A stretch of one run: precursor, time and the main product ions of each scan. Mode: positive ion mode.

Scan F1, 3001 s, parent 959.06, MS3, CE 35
strong (>30%): 536.2108 590.4255 657.9133 855.5594 887.2421 920.0616 934.3513 943.1697
medium (5-30%): 387.3599 763.7627 778.1233 843.8396 892.8226 945.9360

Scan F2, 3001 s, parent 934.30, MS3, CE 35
strong (>30%): 643.4482 796.1368 818.5421 842.3358 855.5067 856.3283 882.8941 886.9985 887.6528 892.9510 921.4441
medium (5-30%): 387.3207 785.1873 837.7021

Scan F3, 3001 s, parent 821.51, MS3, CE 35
strong (>30%): 647.4778 803.6683 809.4478
medium (5-30%): 370.1607 465.4783 550.2889 558.1790 676.2897 800.3155 805.2059
weak (<5%): 566.4647

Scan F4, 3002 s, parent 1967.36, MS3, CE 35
strong (>30%): 1857.6963 1916.9468 1960.8584 1962.5703
medium (5-30%): 1804.5020 1824.0261 1861.2251 1906.1741 1917.7517 1935.2166 1946.0681 1947.2583 1948.7039 1964.8081

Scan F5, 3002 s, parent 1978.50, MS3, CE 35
strong (>30%): 1851.4014 1924.2827 1941.7615 1967.5618 1971.3972
medium (5-30%): 1653.6055 1802.1819 1847.5461 1898.6980 1909.3640 1918.7117 1929.9451 1949.5427 1965.0671

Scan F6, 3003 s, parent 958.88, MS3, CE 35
strong (>30%): 386.9511 405.8433 465.3889 855.8345 878.0464 892.9706 919.7579 922.5620 931.8107 936.9358 940.0251
medium (5-30%): 357.2621 893.6219 921.7380

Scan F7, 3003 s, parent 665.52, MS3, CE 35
strong (>30%): 648.3519
medium (5-30%): 552.5739 630.8719 637.8034
weak (<5%): 534.2349

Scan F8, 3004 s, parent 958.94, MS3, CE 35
strong (>30%): 674.7157 855.3799 893.2817 919.9404 931.7851
medium (5-30%): 378.0486 515.5431 617.2077 842.8463 849.3208 867.0756 887.6862 901.0274 910.8821

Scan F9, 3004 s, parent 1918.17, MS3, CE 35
strong (>30%): 1830.0125 1852.6948 1867.0066 1890.3440 1911.5420 1915.6050
medium (5-30%): 597.3870 654.9087 1052.4226 1628.1628 1705.0676 1741.5828 1860.6155 1888.6912

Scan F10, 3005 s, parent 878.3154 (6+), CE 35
strong (>30%): 934.1340 958.9890 1968.7424 1973.7626
medium (5-30%): 767.3215 935.2068 1012.1929 1022.9297 1026.3606 1027.2194 1054.7539 1871.1039 1954.7971 1987.5842

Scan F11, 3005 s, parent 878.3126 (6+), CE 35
strong (>30%): 934.2265 959.0016 1026.5826 1970.2639
medium (5-30%): 717.9329 718.6054 746.4244 767.3651 818.0967 950.6122 960.0010 1012.3665 1856.1478 1947.1692

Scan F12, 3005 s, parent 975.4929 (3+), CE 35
strong (>30%): 892.1246 1124.3132 1887.8821 1936.1117 1945.1324 1975.2737 1976.4674
medium (5-30%): 956.4858 957.3936 1013.3533 1074.3992 1173.5240 1961.6423 1996.5450

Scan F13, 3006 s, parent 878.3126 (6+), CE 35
strong (>30%): 934.4092 959.0784
medium (5-30%): 718.2093 746.4156 818.1641 919.7310 927.6181 933.7842 1005.2861 1011.9796 1012.6638 1026.6516 1987.1830 1992.8226

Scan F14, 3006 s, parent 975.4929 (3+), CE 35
strong (>30%): 892.1946 1124.2976
medium (5-30%): 912.3891 956.5926 1006.8404 1007.8041 1013.4179 1125.4683 1142.5039 1893.8514 1912.6090 1946.8143 1980.2784 1983.8070

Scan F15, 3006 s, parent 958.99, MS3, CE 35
strong (>30%): 607.3837 643.2554 734.2696 778.2664 843.7687 846.6444 855.6536 893.6039 900.3461 925.5223 933.9538 949.7958
medium (5-30%): 509.6535 882.8655

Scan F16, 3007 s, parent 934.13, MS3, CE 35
strong (>30%): 778.1977 855.6838 901.6713
medium (5-30%): 387.3474 658.2866 719.0573 741.4277 747.5721 785.0555 795.5823 796.2420 842.6182 893.5529 894.9091

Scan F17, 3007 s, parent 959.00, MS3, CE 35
strong (>30%): 836.0425 855.4838 856.2879 887.2573 893.4354
medium (5-30%): 564.3608 643.6945 778.1019 795.8568 900.2374 909.3087 920.3067 932.1332 934.3755

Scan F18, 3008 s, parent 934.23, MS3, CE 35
strong (>30%): 855.6868 887.4620 893.0251
medium (5-30%): 351.9339 535.7736 668.9653 717.5840 813.4852 842.5506 846.9365 880.6959 914.8611 921.6685 922.4024

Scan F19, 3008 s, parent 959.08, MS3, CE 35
strong (>30%): 855.8820 887.3829
medium (5-30%): 356.0598 380.5332 434.1631 534.0095 684.6249 723.8693 779.0018 792.2681 860.7947 893.3818 931.9722 932.9644

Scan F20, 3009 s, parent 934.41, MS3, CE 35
strong (>30%): 307.0778 536.0572 810.0147 846.8999 855.3697 856.2650 875.2076 886.9600 887.7507 893.3093 903.4846 919.6904
medium (5-30%): 593.5844 778.0186

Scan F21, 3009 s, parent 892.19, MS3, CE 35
strong (>30%): 795.4944 799.4310 843.7277 847.7460
medium (5-30%): 534.4930 669.0095 681.8215 692.9410 717.5651 736.4611 791.0236 838.9214 856.8939 882.7700

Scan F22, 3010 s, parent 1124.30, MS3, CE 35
strong (>30%): 836.6595 858.1970

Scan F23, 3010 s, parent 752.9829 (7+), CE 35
strong (>30%): 739.7660 767.5869 800.4213 818.1694 821.6247 846.3746 934.3167 959.0386
medium (5-30%): 573.8812 709.3408 718.1370 844.1063 864.4233 1999.1901

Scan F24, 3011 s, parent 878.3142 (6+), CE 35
strong (>30%): 934.4531 959.0259
medium (5-30%): 718.0351 718.7581 746.3811 767.7269 800.3071 818.1804 846.4962 901.6360 905.3826 979.7662 1012.2573 1026.6604

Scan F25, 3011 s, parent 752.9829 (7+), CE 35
strong (>30%): 739.2042 767.4526 800.2651 809.9875 817.9633 821.3004 887.0222 934.0370 1861.8549 1981.8678 1990.1632
medium (5-30%): 846.5517 904.8530 1989.2274

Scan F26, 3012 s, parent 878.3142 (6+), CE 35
strong (>30%): 958.9888 1946.2454 1996.0126
medium (5-30%): 846.4496 933.9133 1026.4412 1901.6132 1930.9070 1959.3944 1965.4783 1966.4862 1983.6320 1984.3075 1989.1866

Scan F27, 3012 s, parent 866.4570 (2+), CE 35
strong (>30%): 1246.6169
medium (5-30%): 486.3750 612.6008 778.5574 805.4424 841.1330 927.2742 931.4661 943.8140 945.7093 1051.5122 1080.1309 1228.5985 1442.8700

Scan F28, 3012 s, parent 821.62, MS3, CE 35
strong (>30%): 370.4661 410.2488 465.5524 541.1971 641.9113 721.4112 767.8620 771.9609 799.8036 800.7795
medium (5-30%): 245.0457 325.1968 352.2977 590.5779

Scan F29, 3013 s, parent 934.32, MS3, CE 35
strong (>30%): 536.2689 638.3990 795.8323 813.0421 818.5322 843.7379 846.3746 855.5056 887.5009 894.2843 897.2598 911.6205 920.3104
medium (5-30%): 908.7834

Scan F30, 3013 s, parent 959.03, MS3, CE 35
strong (>30%): 536.3661 561.7755 855.2182 886.9518 887.7285 893.6148
medium (5-30%): 635.2790 799.9831 818.1997 843.6593 846.7393 896.8876 946.2183 947.1902

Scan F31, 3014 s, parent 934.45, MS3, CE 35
strong (>30%): 855.4260 856.1193 887.2581 893.2835 893.9340
medium (5-30%): 387.3059 413.5392 785.0831 818.2682 836.0250 861.7832 878.0057 900.1108 919.8776

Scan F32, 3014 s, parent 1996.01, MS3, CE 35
strong (>30%): 1857.4417 1886.3486 1932.8333 1966.0276 1977.3967
medium (5-30%): 1915.8401 1920.6057 1936.6033 1943.0916 1947.8518 1967.2847 1970.6536 1978.0410 1980.4797

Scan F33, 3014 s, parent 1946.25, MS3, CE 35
strong (>30%): 1794.6484 1816.8960 1847.7080 1865.4919 1886.6221 1905.3408 1909.8220
medium (5-30%): 1190.5079 1769.1650 1771.3193 1834.5149 1901.6516 1926.4788 1934.1870

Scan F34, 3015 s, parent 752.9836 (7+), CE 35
strong (>30%): 709.8546 718.1154 767.4567 800.0958 818.2332 821.4971 846.3732 887.1214 934.1770 1928.2888 1988.2318
medium (5-30%): 843.9829 864.2002 958.8130

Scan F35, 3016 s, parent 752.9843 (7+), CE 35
strong (>30%): 699.1452 767.6661 796.0637 800.4242 818.1315 821.5380 864.3411 887.1968 934.2217 958.9869 1943.5990 1988.5287
medium (5-30%): 739.8257 846.1450

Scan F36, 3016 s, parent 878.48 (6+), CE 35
strong (>30%): 958.7627 1991.0743 1995.0380
medium (5-30%): 934.1526 959.4982 1026.3398 1907.1483 1967.7498
weak (<5%): 718.0661 746.2612 846.4679 919.8599 1917.8048 1949.8580

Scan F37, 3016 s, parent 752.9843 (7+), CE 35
strong (>30%): 767.5190 800.4935 818.1818 821.5499 887.1385 934.3481 958.9797
medium (5-30%): 699.2379 717.9251 739.8577 795.9222 844.1127 846.9921 1992.4796

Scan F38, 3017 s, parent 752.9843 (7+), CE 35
strong (>30%): 1991.3126
medium (5-30%): 767.4077 768.4360 786.8685 800.4219 817.8282 821.2210 844.1242 933.9589 1915.2362 1933.3109 1939.1091 1969.1619
weak (<5%): 739.7481

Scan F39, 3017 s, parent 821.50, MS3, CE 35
strong (>30%): 354.2082 519.1697 535.8459 703.5110 739.9249 767.8112 800.4164 809.3128
medium (5-30%): 513.1186 541.2498 619.3675 670.0905 755.6885 778.0751

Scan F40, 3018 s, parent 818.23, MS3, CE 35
strong (>30%): 535.9333 575.3646 643.6230
medium (5-30%): 414.6439

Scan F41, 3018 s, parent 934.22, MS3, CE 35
strong (>30%): 562.7295 722.7499 778.8748 817.9744 855.1972 856.0994 887.1453 896.7200
medium (5-30%): 541.2540 804.3541 846.7003 850.2178 852.5517 906.3965

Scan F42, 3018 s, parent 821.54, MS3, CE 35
strong (>30%): 422.2639 670.8441 787.1607 800.7141 810.9471
medium (5-30%): 387.1207 410.1899 513.1477 523.5076 705.1954 706.3776 778.2828 799.5284 808.1011

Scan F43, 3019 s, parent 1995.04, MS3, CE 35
strong (>30%): 1911.8440 1945.3149 1992.6968
medium (5-30%): 1668.2056 1938.4343 1944.2097 1952.9426 1957.5654 1965.5461 1974.3103 1975.6887 1983.6985 1990.4858 1991.6843

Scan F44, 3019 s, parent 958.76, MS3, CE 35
strong (>30%): 855.5230 886.9339
medium (5-30%): 356.3170 515.4007 641.1641 721.5720 746.3405 769.1396 835.6685 842.4018 893.0474 920.4147 929.2715 931.6757

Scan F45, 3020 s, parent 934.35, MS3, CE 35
strong (>30%): 846.3943 849.8979 855.4516 886.9933 892.9680
medium (5-30%): 351.7214 535.8802 771.4039 856.3246 882.5786 883.9324 887.6950 890.2082 894.0746

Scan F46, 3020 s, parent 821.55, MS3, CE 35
strong (>30%): 370.4529 642.4423 796.4135 800.7067 802.8137
medium (5-30%): 421.8909 427.1497 514.5693 536.0787 705.2410 739.1356 740.2949 789.0445 790.6823

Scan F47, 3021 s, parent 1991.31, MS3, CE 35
strong (>30%): 1775.7173 1913.0110 1918.6360 1972.3958 1979.0757 1986.8601
medium (5-30%): 1803.1243 1864.5391 1867.2029 1867.8745 1905.1587 1911.8196 1945.8599 1955.8103

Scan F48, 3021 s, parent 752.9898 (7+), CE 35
strong (>30%): 767.5948 818.0692 821.5203 844.2681 934.0154 1981.3417
medium (5-30%): 573.7555 736.3117 800.2180 846.5301 886.9341 959.0447 1959.8079 1967.3763

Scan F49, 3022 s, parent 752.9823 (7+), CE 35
strong (>30%): 718.0579 767.4969 796.1142 818.0967 821.0544 821.7252 844.1797 846.2502 887.0000 934.2046 959.0322 1970.1185 1995.9213
medium (5-30%): 710.0230

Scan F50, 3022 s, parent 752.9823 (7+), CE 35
strong (>30%): 717.8412 767.5305 800.3474 818.1133 821.5945 846.2621 934.4467 1761.3634 1969.2562 1973.8278 1979.9875
medium (5-30%): 422.0097 795.7933 855.4866

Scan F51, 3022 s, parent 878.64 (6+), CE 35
strong (>30%): 934.0698 958.8618 1026.6062
medium (5-30%): 718.0062 746.4502 767.6287 901.5117 920.1313 1022.3523 1908.8939 1928.0476 1931.6981 1989.2032 1996.7097

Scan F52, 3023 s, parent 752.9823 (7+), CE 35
strong (>30%): 767.3809 800.3715 818.0689 821.4711 887.2907 934.2726 958.8893
medium (5-30%): 709.9824 739.7399 796.0711 846.3301 864.3478 1985.8519 1990.0735

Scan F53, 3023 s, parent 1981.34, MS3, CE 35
strong (>30%): 1879.8618
medium (5-30%): 1833.5571 1975.7495
weak (<5%): 1843.0349 1928.5381 1956.7039 1966.9719

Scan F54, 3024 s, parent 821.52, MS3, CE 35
strong (>30%): 795.7462
medium (5-30%): 309.1745 341.9770 558.2388 628.5971 643.1732 657.4750 704.3704 778.4011 787.1906 800.5362
weak (<5%): 421.8522 641.6602

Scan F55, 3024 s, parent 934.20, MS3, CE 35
strong (>30%): 633.4007 790.3408 846.2598 893.0761 900.2936 920.1620
medium (5-30%): 437.3880 508.4540 555.4406 585.2064 761.5147 762.5358 765.7306 804.3401

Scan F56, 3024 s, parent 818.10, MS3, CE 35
strong (>30%): 414.0628 558.4308 629.4672 768.2413 795.8848 796.6811 799.9352 809.7531
medium (5-30%): 643.5316

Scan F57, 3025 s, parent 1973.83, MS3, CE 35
strong (>30%): 1955.7805
medium (5-30%): 1894.4482 1921.0569 1949.7371 1971.1887
weak (<5%): 1920.4011 1935.1689 1939.4231

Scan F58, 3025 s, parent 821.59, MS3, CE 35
strong (>30%): 796.1637 800.1655
medium (5-30%): 317.3829 325.1501 341.7382 392.1373 411.4962 465.0341 530.5186 536.0739 767.4728 768.4637 773.2773
weak (<5%): 397.5508

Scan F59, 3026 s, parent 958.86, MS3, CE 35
strong (>30%): 488.4099 842.1714 846.5315 855.6054 893.8740 917.3745 945.7385
medium (5-30%): 717.9957 861.2200 893.0106 896.1357 915.6766 931.3585 934.5272

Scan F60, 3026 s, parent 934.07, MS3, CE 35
strong (>30%): 777.9357 802.0772 855.4174 886.7859 887.4509 893.2192 893.8635
medium (5-30%): 456.2965 536.5394 589.5793 647.2263 849.6825 883.1761 906.8829

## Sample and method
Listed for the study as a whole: food metagenome, blank sample
MS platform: LTQ-FT (Thermo Fisher Scientific)
This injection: organism: food metagenome; food: Pork sausage Vienna
Title: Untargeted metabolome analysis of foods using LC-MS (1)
